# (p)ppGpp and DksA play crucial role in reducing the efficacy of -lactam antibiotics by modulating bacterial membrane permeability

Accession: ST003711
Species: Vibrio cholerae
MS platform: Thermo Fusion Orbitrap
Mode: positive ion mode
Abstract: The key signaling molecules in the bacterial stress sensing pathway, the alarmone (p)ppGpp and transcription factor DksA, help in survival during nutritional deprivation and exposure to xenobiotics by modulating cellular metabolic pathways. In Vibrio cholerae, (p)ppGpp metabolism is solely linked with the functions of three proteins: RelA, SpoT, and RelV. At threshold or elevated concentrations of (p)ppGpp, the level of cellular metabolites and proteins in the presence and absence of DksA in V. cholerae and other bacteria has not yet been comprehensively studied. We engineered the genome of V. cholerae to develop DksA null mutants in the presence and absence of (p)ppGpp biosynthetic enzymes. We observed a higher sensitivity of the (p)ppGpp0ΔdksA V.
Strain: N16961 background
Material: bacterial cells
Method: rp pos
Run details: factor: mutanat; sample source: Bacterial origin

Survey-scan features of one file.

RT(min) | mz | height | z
12.66 | 222.1125 | 3.8e3 | -
12.66 | 119.0704 | 3.5e3 | -
12.66 | 239.0762 | 3.4e3 | -
12.66 | 315.1568 | 2.8e3 | -
12.69 | 274.9387 | 4.8e3 | -
12.69 | 197.1162 | 4.4e3 | -
12.69 | 93.0700 | 4.3e3 | -
12.69 | 229.1798 | 4.3e3 | -
12.69 | 203.0591 | 4.1e3 | -
12.69 | 196.9614 | 3.8e3 | -
12.72 | 217.1798 | 1.5e4 | -
12.72 | 352.9159 | 3.7e3 | -
12.72 | 154.0372 | 3.4e3 | -
12.75 | 148.9758 | 2.0e4 | -
12.75 | 253.2164 | 7.7e3 | -
12.75 | 231.0112 | 4.5e3 | -
12.75 | 216.9956 | 4.1e3 | -
12.75 | 199.9846 | 3.9e3 | -
12.75 | 205.1224 | 3.8e3 | -
12.75 | 207.1591 | 3.4e3 | -
12.78 | 234.9462 | 5.3e3 | -
12.78 | 112.0758 | 3.3e3 | -
12.81 | 164.9795 | 5.3e3 | -
12.81 | 131.9505 | 3.8e3 | -
12.81 | 115.0388 | 3.8e3 | -
12.81 | 290.2771 | 3.2e3 | -
12.81 | 173.1537 | 2.9e3 | -
12.81 | 301.1325 | 2.7e3 | -
12.84 | 161.0122 | 8.6e3 | -
12.84 | 196.0029 | 6.8e3 | -
12.84 | 241.2048 | 5.4e3 | -
12.84 | 329.0054 | 4.1e3 | -
12.84 | 104.0707 | 3.8e3 | -
12.84 | 76.0395 | 3.0e3 | -
12.87 | 297.2789 | 3.7e3 | -
12.87 | 158.1257 | 3.4e3 | -
12.87 | 194.1468 | 2.7e3 | -
12.90 | 129.0545 | 5.1e3 | -
12.90 | 217.1588 | 3.9e3 | -
12.90 | 136.0757 | 3.9e3 | -
